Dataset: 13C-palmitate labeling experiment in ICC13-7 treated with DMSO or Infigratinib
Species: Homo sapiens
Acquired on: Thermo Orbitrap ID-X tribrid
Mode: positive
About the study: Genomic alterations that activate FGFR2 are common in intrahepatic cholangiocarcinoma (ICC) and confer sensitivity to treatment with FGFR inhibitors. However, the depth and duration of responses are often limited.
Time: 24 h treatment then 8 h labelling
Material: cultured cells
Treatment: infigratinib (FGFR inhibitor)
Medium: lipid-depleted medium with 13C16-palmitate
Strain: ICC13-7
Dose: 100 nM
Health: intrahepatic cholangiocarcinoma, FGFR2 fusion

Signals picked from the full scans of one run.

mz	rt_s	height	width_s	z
228.112	516	1.9e2	23	-
259.115	530	2.5e2	38	-
353.108	530	1.3e2	32	-
301.141	534	2.5e2	19	-
279.159	539	3.2e2	32	-
390.163	539	2.0e2	18	-
396.175	539	8.5e1	71	-
397.115	544	1.0e3	23	-
393.120	544	9.9e2	23	-
376.147	544	9.1e2	23	-
361.094	544	8.6e2	27	-
379.105	544	8.3e2	23	1
371.110	544	6.4e2	107	-
371.154	544	5.5e2	85	1
388.127	544	4.7e2	103	1
352.147	544	4.5e2	94	-
233.084	544	3.2e2	28	-
396.119	544	2.5e2	18	-
392.124	544	2.3e2	23	-
360.098	544	2.0e2	37	-
371.164	544	1.8e2	52	-
378.108	544	1.7e2	32	-
380.104	544	1.0e2	23	-
363.091	544	6.9e1	23	-
217.104	548	8.1e2	23	-
362.166	553	2.4e2	37	-
250.109	557	2.8e2	18	-
370.113	562	9.8e1	98	-
349.113	562	9.1e1	38	-
383.129	571	7.2e2	80	1
399.124	571	2.4e2	33	-
387.174	571	2.0e2	94	-
370.157	576	7.6e2	103	-
397.146	576	4.7e2	39	-
353.144	576	3.8e2	75	-
388.168	576	3.0e2	25	-
349.131	576	1.5e2	71	-
353.154	576	1.5e2	62	-
367.142	576	1.2e2	75	-
379.178	581	3.5e2	71	-
397.189	586	2.6e2	66	-
240.104	586	1.0e2	20	-
333.136	596	3.0e2	107	-
393.120	601	6.1e2	18	-
394.158	601	6.0e2	37	1
385.169	601	6.0e2	51	-
376.147	601	4.4e2	41	-
379.105	601	4.2e2	23	-
397.115	601	3.9e2	32	-
371.162	601	2.7e2	37	-
361.094	605	2.9e2	23	-
365.126	605	1.4e2	39	-
353.126	605	1.3e2	18	-
212.095	605	8.5e1	46	-
351.128	614	2.4e2	32	-
343.153	614	1.2e2	41	-
250.109	624	1.8e2	18	-
341.168	624	1.2e2	18	-
379.169	628	4.7e2	41	-
371.154	628	4.6e2	23	-
367.169	628	2.5e2	55	-
379.178	628	2.4e2	76	-
385.126	628	2.1e2	55	-
384.132	628	1.1e2	32	-
331.147	628	1.1e2	28	-
362.166	633	2.5e2	55	-
373.174	633	1.2e2	32	-
217.104	637	6.7e2	32	-
235.061	637	3.3e2	18	-
229.104	637	1.8e2	32	-
374.166	637	1.8e2	46	-
259.075	642	1.4e2	28	-
382.170	646	3.8e2	14	-
301.141	646	1.3e2	51	-
239.106	656	4.0e2	23	-
347.096	660	4.4e2	19	-
365.107	660	4.2e2	24	-
390.124	665	2.1e2	33	-
272.127	670	1.0e3	24	-
277.083	670	4.1e2	29	-
394.158	670	2.8e2	34	1
383.129	675	4.5e2	44	-
366.166	675	2.8e2	39	-
376.147	675	2.1e2	34	-
393.120	675	1.3e2	29	-
377.143	679	7.8e2	34	1
388.117	679	3.8e2	44	-
371.154	679	2.9e2	44	-
391.159	679	2.3e2	29	-
384.177	679	1.4e2	30	-
384.150	684	5.3e2	30	-
370.117	684	2.2e2	20	-
341.009	689	4.2e2	30	-
291.999	689	4.1e2	44	-
388.172	689	3.6e2	49	-
293.996	689	3.5e2	30	-
397.189	689	1.5e2	34	-
387.174	689	1.3e2	39	-
348.997	689	9.2e1	20	-
343.006	694	7.4e2	34	-
345.003	694	5.7e2	39	-
290.002	694	3.2e2	34	-
288.005	694	2.0e2	20	-
347.000	700	3.6e2	34	-
390.133	700	2.3e2	29	-
395.048	700	1.5e2	29	-
337.050	700	1.3e2	30	-
312.547	700	1.2e2	39	-
347.094	704	8.9e2	20	-
202.078	704	8.2e2	161	-
287.044	714	9.0e2	39	-
394.947	714	8.8e2	19	-
283.050	714	8.0e2	39	-
344.041	714	7.7e2	44	-
339.047	714	3.0e2	39	-
289.041	714	2.7e2	39	-
307.997	714	9.2e1	34	-
341.044	719	2.7e2	24	-
288.075	728	9.3e2	14	-
367.159	728	1.3e2	37	-
395.173	732	9.2e2	33	1
383.129	732	6.2e2	37	-
371.110	732	5.9e2	33	-
370.157	732	4.5e2	33	-
333.136	732	3.5e2	37	-
353.144	732	2.6e2	32	-
379.178	732	2.2e2	33	-
388.124	732	1.6e2	28	-
353.151	732	1.4e2	28	-
399.124	737	2.8e2	19	-
397.116	737	1.8e2	23	-
361.094	742	2.3e2	28	-
349.131	746	1.7e2	23	-
371.162	746	1.6e2	28	-
202.078	751	8.6e2	42	-
376.147	751	7.6e2	33	-
393.120	751	3.3e2	28	-
378.143	756	3.1e2	14	-
390.163	756	2.7e2	28	-
399.105	770	7.9e2	18	-
242.059	770	5.9e2	18	-
363.116	770	4.1e2	18	-
398.109	770	2.7e2	18	-
396.102	774	6.3e2	18	-
268.056	774	3.2e2	23	-
260.027	774	2.3e2	23	-
424.210	783	8.1e2	37	-
370.052	783	3.5e2	37	-
343.123	788	1.7e2	23	-
388.126	788	1.7e2	32	-
390.124	788	1.2e2	71	-
421.097	797	8.6e2	41	-
308.091	797	2.6e2	18	-
387.010	797	1.8e2	23	-
371.162	797	8.7e1	32	-
388.006	802	6.4e2	33	-
393.136	802	3.3e2	23	-
206.055	802	2.9e2	23	-
392.110	802	2.8e2	18	-
406.222	806	8.8e2	28	-
370.116	806	1.2e2	42	-
202.078	811	1.0e3	29	-
387.130	811	1.7e2	23	-
335.098	811	9.6e1	46	-
290.036	815	2.4e2	19	-
307.091	820	4.4e2	14	-
324.006	830	2.5e2	19	-
234.025	830	1.6e2	19	-
216.014	830	1.5e2	24	-
400.350	835	9.7e2	44	-
379.123	835	2.3e2	25	-
337.999	835	1.3e2	45	-
364.018	840	1.7e2	25	-
366.166	845	2.1e2	44	-
387.011	845	1.6e2	60	-
359.009	845	8.7e1	51	-
388.006	850	6.1e2	31	-
427.976	855	9.0e2	41	-
409.137	855	8.9e2	41	-
337.993	855	1.3e2	21	-
389.128	865	6.8e1	46	-
373.950	876	1.7e2	36	-
